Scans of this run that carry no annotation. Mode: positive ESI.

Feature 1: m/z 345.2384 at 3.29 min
114.129, 999
233.165, 364
120.081, 264
175.121, 211
288.200, 157
185.102, 146
234.167, 112
115.130, 93
271.181, 82
261.160, 73
297.154, 64
142.086, 54
255.144, 49
329.177, 49
114.092, 47
114.105, 43
100.115, 41
116.070, 41

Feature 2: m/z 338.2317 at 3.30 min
100.114, 999
175.118, 682
233.164, 564
261.159, 296
120.082, 259
288.205, 247
185.103, 191
114.129, 173
234.113, 147
271.175, 133
114.093, 130
178.050, 107
234.175, 75
227.174, 73
143.083, 65
235.118, 65
262.161, 64
247.179, 63

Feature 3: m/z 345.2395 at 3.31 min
114.129, 999
233.164, 267
175.120, 197
120.082, 178
288.202, 110
185.104, 100
115.131, 70
261.160, 62
234.171, 44
219.147, 44
271.179, 39
142.084, 28
262.167, 27
100.114, 23
239.150, 23

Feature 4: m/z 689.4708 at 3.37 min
689.471, 999
114.129, 529
402.274, 326
515.359, 260
289.190, 244
175.119, 95
403.279, 89
261.196, 85
516.357, 79
293.123, 76
288.203, 53
185.106, 48
290.191, 43
294.124, 30
271.180, 25
115.131, 25
357.215, 22
210.149, 19

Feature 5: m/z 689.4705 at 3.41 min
689.471, 999
114.128, 492
402.273, 359
289.191, 242
515.361, 199
175.120, 171
261.197, 134
185.104, 116
288.197, 85
403.278, 76
516.357, 72
271.173, 56
115.134, 55
290.200, 46
357.211, 40
293.126, 29
210.152, 27
602.053, 25

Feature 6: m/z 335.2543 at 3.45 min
114.129, 999
100.114, 346
199.181, 221
175.119, 216
185.104, 171
302.221, 96
115.132, 77
277.178, 59
285.192, 53
130.098, 48
227.177, 33
200.186, 30
224.165, 29
255.210, 26
143.077, 25
176.122, 24
156.099, 22
271.167, 20

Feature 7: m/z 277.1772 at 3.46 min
178.049, 999
234.114, 572
277.178, 434
166.051, 218
202.108, 90
164.038, 73
123.046, 66
99.988, 57
106.025, 57
214.877, 55
236.037, 55
145.053, 54
258.026, 54
115.066, 52
137.095, 49
162.129, 49
177.055, 48
273.017, 48

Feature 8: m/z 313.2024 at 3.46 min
146.117, 999
100.115, 666
309.122, 284
213.067, 240
188.145, 186
147.122, 126
178.161, 126
185.075, 108
173.131, 105
291.113, 104
254.119, 91
96.087, 90
310.135, 88
190.045, 81
226.088, 81
172.037, 79
200.142, 76
311.182, 73

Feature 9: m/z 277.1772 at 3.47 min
178.050, 999
277.177, 884
166.050, 812
234.114, 675
123.043, 74
199.146, 53
159.116, 52
192.067, 45
202.109, 39
185.058, 31
195.996, 30
119.046, 29
95.090, 28
158.120, 28
239.150, 28
242.203, 25
98.100, 25
172.076, 24

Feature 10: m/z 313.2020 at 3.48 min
146.119, 999
100.114, 377
309.126, 317
188.145, 218
200.146, 210
213.064, 149
173.130, 148
291.111, 145
178.159, 124
228.142, 97
172.041, 95
226.084, 82
185.066, 81
147.110, 78
310.127, 73
198.105, 72
177.139, 65
255.114, 64

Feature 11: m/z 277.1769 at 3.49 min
277.178, 999
178.051, 779
166.050, 632
234.112, 362
192.069, 99
108.044, 98
199.067, 98
123.045, 95
159.126, 87
110.074, 86
161.090, 82
202.060, 81
98.978, 76
147.087, 73
149.030, 73
178.097, 72
133.067, 71
163.076, 67

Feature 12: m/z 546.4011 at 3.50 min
114.130, 999
100.113, 377
289.194, 255
192.098, 181
277.180, 161
293.128, 160
402.274, 155
213.125, 139
224.164, 91
241.193, 87
388.254, 83
289.147, 78
529.363, 74
233.162, 72
374.240, 68
221.098, 67
285.190, 64
261.156, 63

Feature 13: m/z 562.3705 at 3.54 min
234.114, 999
562.371, 348
100.114, 290
114.128, 275
235.117, 275
280.118, 243
233.164, 220
175.119, 213
178.051, 191
388.262, 171
285.197, 146
281.118, 143
120.083, 120
192.065, 100
185.104, 96
389.262, 60
302.218, 57
303.222, 55

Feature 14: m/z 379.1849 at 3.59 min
220.097, 999
234.113, 670
178.051, 229
221.100, 137
166.048, 93
235.122, 61
192.067, 43
147.045, 39
222.099, 36
331.217, 25
377.192, 24
222.077, 23
179.059, 23
261.161, 22
167.053, 21
299.155, 21
178.018, 21
271.170, 21

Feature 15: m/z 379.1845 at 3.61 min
220.096, 999
234.113, 256
178.049, 212
221.098, 146
222.076, 111
220.060, 95
166.052, 92
232.058, 68
171.114, 34
377.232, 32
232.099, 30
377.193, 30
143.087, 28
204.064, 28
235.128, 26
179.051, 26
184.142, 25
213.127, 24

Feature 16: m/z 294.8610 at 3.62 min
202.105, 999
216.124, 352
293.170, 296
102.093, 244
145.054, 229
123.118, 190
245.145, 137
237.018, 125
273.040, 120
95.088, 109
228.122, 102
284.183, 102
217.129, 98
227.138, 97
116.111, 94
147.081, 93
219.012, 93
267.084, 88

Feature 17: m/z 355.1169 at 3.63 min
239.071, 999
281.081, 739
114.129, 431
120.082, 251
249.092, 251
308.105, 163
266.058, 161
282.085, 145
309.111, 139
267.102, 133
240.074, 123
253.086, 112
235.074, 111
277.086, 109
115.132, 93
207.081, 93
279.101, 93
254.093, 86

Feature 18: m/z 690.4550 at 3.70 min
402.274, 999
114.129, 805
515.357, 704
289.189, 626
516.363, 210
403.280, 191
261.195, 123
210.148, 109
115.132, 90
290.194, 79
517.361, 78
262.208, 62
291.199, 46
227.174, 45
690.456, 44
357.221, 41
404.270, 38
358.220, 36

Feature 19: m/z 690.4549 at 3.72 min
402.276, 999
114.130, 959
289.191, 675
515.357, 472
516.362, 252
403.284, 235
261.194, 183
290.190, 121
357.220, 107
227.176, 93
142.087, 91
374.275, 90
186.090, 79
272.160, 71
271.175, 71
690.453, 64
622.036, 61
115.131, 53

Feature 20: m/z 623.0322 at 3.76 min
540.006, 999
623.032, 979
477.991, 416
558.017, 331
393.971, 238
475.993, 236
455.988, 189
413.977, 143
415.973, 137
541.012, 120
331.953, 112
351.960, 84
457.984, 79
289.944, 65
290.928, 46
373.965, 45
291.939, 45
395.965, 44

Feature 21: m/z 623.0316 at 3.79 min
540.006, 999
623.033, 867
477.989, 363
558.017, 336
393.970, 232
475.994, 222
455.988, 214
413.977, 149
415.972, 144
541.008, 118
331.954, 117
351.961, 81
457.985, 66
289.944, 61
353.957, 50
290.928, 47
291.939, 47
333.949, 46

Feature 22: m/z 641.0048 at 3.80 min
602.023, 999
603.024, 184
391.205, 135
378.114, 119
417.189, 118
457.176, 116
258.052, 110
303.135, 109
376.278, 107
540.032, 106
228.105, 104
157.105, 102
251.152, 102
391.398, 102
418.204, 102
447.229, 102
322.068, 101
413.990, 101

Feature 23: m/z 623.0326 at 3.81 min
540.006, 999
623.032, 867
477.989, 357
558.017, 341
393.970, 230
475.993, 225
455.986, 225
413.977, 151
415.972, 137
541.008, 110
331.953, 91
351.959, 88
289.943, 68
457.983, 55
373.964, 49
478.984, 46
353.956, 45
290.926, 42

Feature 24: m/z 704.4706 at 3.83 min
114.129, 999
402.275, 814
529.375, 683
289.190, 595
530.380, 209
403.279, 205
261.198, 179
303.203, 129
644.013, 98
290.196, 92
100.113, 75
531.382, 67
374.283, 61
704.464, 59
115.134, 59
241.190, 56
224.162, 51
156.104, 50

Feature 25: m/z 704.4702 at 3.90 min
402.275, 999
114.129, 912
529.374, 605
289.191, 593
261.198, 190
403.280, 165
290.196, 135
644.009, 122
530.378, 119
303.200, 87
115.133, 78
100.115, 77
404.281, 69
371.227, 58
241.187, 56
374.277, 55
224.162, 38
157.108, 38

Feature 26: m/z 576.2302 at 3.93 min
217.071, 999
262.068, 165
261.058, 160
219.110, 137
218.075, 99
247.111, 84
287.059, 82
158.003, 80
278.106, 76
196.095, 67
234.114, 66
205.072, 65
284.172, 60
263.063, 59
357.129, 57
335.148, 55
202.104, 52
468.170, 52

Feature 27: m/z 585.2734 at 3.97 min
213.124, 999
114.129, 479
305.135, 365
303.120, 268
234.112, 239
262.108, 193
548.354, 127
374.244, 75
214.128, 69
549.353, 47
263.114, 45
115.132, 43
304.124, 39
235.115, 37
261.157, 33
233.164, 31
306.146, 29
116.071, 29

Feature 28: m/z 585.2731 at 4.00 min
213.124, 999
114.129, 501
262.111, 261
369.241, 223
234.116, 195
374.242, 191
583.361, 181
216.122, 152
548.358, 108
305.137, 92
214.126, 84
549.353, 75
558.015, 68
303.121, 66
261.163, 64
370.238, 60
235.116, 57
263.123, 50

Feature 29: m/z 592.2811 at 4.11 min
114.129, 999
562.374, 266
388.257, 225
100.114, 120
115.130, 91
175.117, 66
185.102, 59
563.384, 56
302.218, 54
233.165, 54
213.123, 53
261.158, 50
120.079, 49
402.271, 35
389.257, 33
289.192, 32
590.361, 32
231.018, 32

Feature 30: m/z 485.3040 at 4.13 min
114.129, 999
221.081, 222
374.243, 199
245.119, 92
233.167, 88
175.119, 83
289.194, 67
263.123, 61
247.107, 59
185.103, 56
455.251, 55
485.297, 53
199.112, 45
203.073, 44
375.255, 41
157.102, 40
142.085, 38
232.018, 38

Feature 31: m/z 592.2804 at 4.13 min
114.129, 999
562.366, 194
388.262, 148
215.139, 111
284.160, 81
335.180, 81
429.122, 81
100.117, 78
388.227, 75
572.262, 71
147.044, 68
175.128, 67
271.202, 66
261.202, 64
284.115, 62
288.232, 61
361.144, 61
337.187, 60

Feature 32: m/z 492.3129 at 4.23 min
114.129, 999
221.081, 268
388.258, 220
100.114, 169
233.166, 125
245.119, 100
115.132, 89
175.118, 85
203.071, 79
455.246, 77
217.122, 62
263.128, 62
185.102, 61
261.159, 58
302.220, 58
120.083, 48
222.086, 48
389.262, 45

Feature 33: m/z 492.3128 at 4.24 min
114.129, 999
388.259, 208
221.082, 198
100.114, 155
233.165, 110
115.133, 107
245.118, 91
203.072, 82
455.251, 65
185.104, 54
175.121, 53
217.122, 50
261.160, 46
235.130, 43
302.219, 43
263.130, 42
289.189, 42
492.315, 39

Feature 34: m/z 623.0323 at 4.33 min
540.008, 999
623.033, 954
477.989, 411
558.018, 309
475.995, 227
455.990, 218
393.971, 205
415.973, 148
413.978, 140
541.011, 136
331.953, 106
351.961, 88
457.983, 73
289.943, 69
478.993, 50
287.948, 45
290.928, 42
269.937, 41

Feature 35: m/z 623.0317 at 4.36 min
623.033, 999
540.006, 988
477.990, 419
558.017, 335
393.971, 217
475.994, 215
455.988, 188
413.976, 147
415.972, 136
541.010, 125
331.955, 103
351.959, 88
457.985, 60
289.944, 54
478.984, 42
269.937, 42
287.950, 40
291.937, 39

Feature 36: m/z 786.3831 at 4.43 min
786.385, 999
337.146, 118
742.365, 77
221.082, 57
489.300, 54
374.206, 50
281.129, 48
109.031, 45
391.199, 44
216.189, 44
409.188, 44
406.012, 43
235.064, 42
185.093, 42
107.050, 40
164.122, 40
345.136, 38
373.114, 38

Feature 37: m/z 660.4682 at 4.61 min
114.128, 999
402.274, 831
261.194, 427
529.374, 382
289.191, 291
403.281, 207
115.135, 172
602.008, 124
189.095, 116
530.372, 108
156.104, 98
257.111, 98
298.156, 98
224.163, 95
259.210, 89
408.155, 86
220.093, 85
334.200, 80

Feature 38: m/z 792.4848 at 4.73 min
114.128, 999
302.146, 352
529.374, 265
558.282, 163
402.297, 148
530.385, 139
712.381, 128
713.379, 111
792.475, 111
289.188, 108
402.270, 84
557.267, 82
411.243, 80
714.392, 70
557.301, 69
729.933, 69
300.138, 66
261.199, 65

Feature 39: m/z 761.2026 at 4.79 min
178.063, 999
231.014, 640
251.065, 570
179.066, 211
263.104, 193
262.094, 161
531.192, 146
668.254, 134
217.123, 124
341.104, 112
233.058, 107
205.062, 99
248.058, 90
503.204, 72
194.081, 70
222.075, 69
232.019, 65
221.065, 57

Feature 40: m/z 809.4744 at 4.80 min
114.131, 999
402.277, 390
302.150, 388
529.374, 355
746.371, 216
261.197, 150
332.134, 148
445.224, 144
515.359, 139
115.132, 118
747.393, 89
289.186, 87
748.375, 84
809.482, 84
525.320, 76
622.041, 71
530.370, 70
730.456, 69

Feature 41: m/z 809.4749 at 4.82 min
114.128, 999
402.272, 419
515.361, 356
529.375, 305
302.149, 223
746.375, 214
747.362, 174
445.225, 168
525.314, 162
809.483, 138
289.190, 97
374.281, 95
412.230, 94
332.145, 83
315.169, 78
261.205, 75
115.137, 70
464.136, 66

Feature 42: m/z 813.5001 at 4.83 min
114.129, 999
402.274, 486
289.188, 297
515.358, 296
813.496, 228
221.083, 150
281.136, 119
412.234, 112
525.320, 103
403.282, 100
245.121, 94
261.196, 86
516.362, 79
115.133, 76
227.173, 75
263.126, 53
526.329, 46
142.086, 45

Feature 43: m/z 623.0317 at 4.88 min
540.005, 999
623.032, 997
477.988, 392
558.016, 340
475.993, 222
393.970, 213
455.987, 196
413.977, 152
415.973, 134
541.007, 115
331.954, 104
351.960, 83
289.945, 69
457.981, 58
478.988, 57
329.958, 46
353.952, 46
333.948, 43

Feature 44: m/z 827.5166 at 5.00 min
114.129, 999
402.279, 343
529.372, 270
337.151, 237
530.372, 220
403.275, 202
827.525, 197
281.135, 184
289.191, 167
539.331, 147
426.243, 121
245.114, 117
221.080, 93
235.138, 83
374.292, 77
282.141, 75
241.185, 69
531.260, 65

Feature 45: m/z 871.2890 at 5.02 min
337.152, 999
338.153, 256
384.147, 244
447.139, 81
339.159, 57
430.261, 56
452.241, 42
385.153, 41
192.103, 34
333.215, 34
340.109, 33
245.091, 31
776.438, 30
201.164, 29
471.156, 29
515.195, 29
255.126, 29
333.194, 28

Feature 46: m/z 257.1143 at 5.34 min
149.060, 999
121.030, 852
147.080, 187
167.070, 181
175.112, 160
133.066, 83
161.098, 81
150.061, 60
134.074, 49
217.120, 49
149.131, 40
151.071, 39
241.037, 35
148.081, 32
176.115, 32
122.032, 30
223.029, 30
168.076, 29

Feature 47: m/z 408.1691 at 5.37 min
149.061, 999
259.049, 518
315.111, 516
121.030, 249
287.081, 197
167.071, 115
150.064, 96
297.101, 96
217.085, 90
316.114, 72
241.037, 47
195.102, 42
260.052, 37
269.070, 37
277.059, 30
205.019, 30
139.027, 26
288.083, 25

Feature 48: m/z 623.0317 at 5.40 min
540.006, 999
623.033, 931
477.989, 396
558.017, 324
475.994, 239
393.970, 229
455.987, 219
413.976, 182
415.971, 168
331.954, 153
541.008, 135
351.958, 107
289.943, 74
353.955, 65
457.983, 62
478.988, 50
269.936, 47
287.946, 45

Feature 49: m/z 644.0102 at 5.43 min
331.187, 999
332.190, 246
335.215, 150
333.160, 68
222.076, 61
257.112, 56
644.009, 52
125.097, 50
333.204, 49
217.123, 48
262.091, 46
119.091, 45
221.078, 44
247.087, 43
349.203, 41
303.119, 40
441.225, 37
291.127, 37

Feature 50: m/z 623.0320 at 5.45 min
623.031, 999
540.006, 974
477.988, 368
558.018, 304
475.995, 239
455.987, 196
393.970, 189
415.971, 156
413.977, 115
541.011, 113
331.953, 107
351.961, 84
289.943, 73
457.984, 73
478.987, 52
291.938, 46
559.021, 45
395.964, 44

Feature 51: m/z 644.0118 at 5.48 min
335.218, 999
318.300, 302
644.006, 212
602.020, 196
332.189, 103
319.297, 97
229.044, 93
257.109, 90
282.270, 71
151.153, 68
143.052, 66
139.080, 65
268.165, 64
187.143, 64
169.095, 60
249.166, 59
223.085, 58
322.241, 57

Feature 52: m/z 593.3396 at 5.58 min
310.212, 999
197.130, 568
201.159, 465
169.135, 366
395.263, 278
211.143, 270
324.226, 262
293.139, 177
311.214, 148
161.059, 144
198.132, 118
183.151, 116
261.110, 106
257.110, 100
257.144, 97
270.140, 95
227.139, 91
229.123, 85

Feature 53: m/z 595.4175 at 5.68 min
211.145, 999
324.229, 702
183.149, 501
325.230, 180
409.275, 151
187.143, 140
197.130, 121
255.169, 118
310.213, 86
323.244, 74
215.175, 69
212.147, 68
257.118, 64
261.109, 54
201.163, 52
593.350, 51
184.154, 41
410.277, 40

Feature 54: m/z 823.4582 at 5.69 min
257.113, 999
370.197, 825
271.131, 654
455.250, 451
384.211, 334
369.213, 188
342.202, 152
469.261, 145
371.203, 143
284.159, 113
456.252, 112
258.118, 105
256.130, 95
272.134, 95
247.108, 83
343.203, 73
128.069, 72
356.178, 67

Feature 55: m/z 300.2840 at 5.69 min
282.278, 999
252.267, 369
283.280, 198
140.142, 165
264.267, 148
253.195, 117
209.157, 94
259.061, 79
253.274, 75
265.251, 64
135.116, 62
227.179, 62
298.307, 60
261.180, 59
96.092, 57
123.122, 52
147.123, 50
265.279, 49

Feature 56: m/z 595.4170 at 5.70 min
197.129, 999
310.213, 908
395.266, 364
324.226, 324
211.145, 298
169.133, 275
201.162, 255
183.150, 196
311.215, 182
198.135, 117
212.145, 68
142.088, 68
593.854, 65
409.287, 64
593.343, 64
309.227, 56
261.145, 50
361.192, 48

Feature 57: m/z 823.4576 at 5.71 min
370.198, 999
271.130, 904
257.115, 361
455.255, 337
384.211, 228
284.163, 177
369.214, 172
342.203, 170
371.197, 152
272.137, 119
456.253, 109
469.260, 106
203.073, 76
142.082, 69
328.192, 68
441.239, 67
282.182, 62
270.144, 60

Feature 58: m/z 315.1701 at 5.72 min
188.071, 999
191.119, 369
107.051, 308
160.077, 283
219.111, 181
150.092, 148
204.089, 146
189.075, 139
153.066, 118
162.093, 95
315.174, 84
217.097, 77
218.101, 69
175.113, 67
146.061, 65
247.105, 62
125.073, 61
256.135, 58

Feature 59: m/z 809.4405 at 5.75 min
356.181, 999
257.113, 951
441.234, 431
369.211, 164
357.187, 163
258.117, 158
284.161, 139
328.187, 130
442.237, 102
370.197, 101
128.072, 76
455.251, 51
266.149, 50
358.184, 48
102.058, 35
443.243, 33
341.217, 30
185.092, 27

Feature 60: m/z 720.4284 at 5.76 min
257.114, 999
356.182, 690
370.198, 618
455.250, 598
441.235, 487
201.160, 474
271.129, 316
617.400, 311
631.415, 283
384.212, 266
369.213, 198
357.184, 161
258.116, 161
469.267, 160
328.188, 156
618.402, 155
456.255, 150
342.204, 150

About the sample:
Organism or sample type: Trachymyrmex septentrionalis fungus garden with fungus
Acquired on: maXis
Strain: JKS1884
Extract: dichloromethane-methanol 2:1
Method: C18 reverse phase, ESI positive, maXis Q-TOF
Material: fungus garden
Study: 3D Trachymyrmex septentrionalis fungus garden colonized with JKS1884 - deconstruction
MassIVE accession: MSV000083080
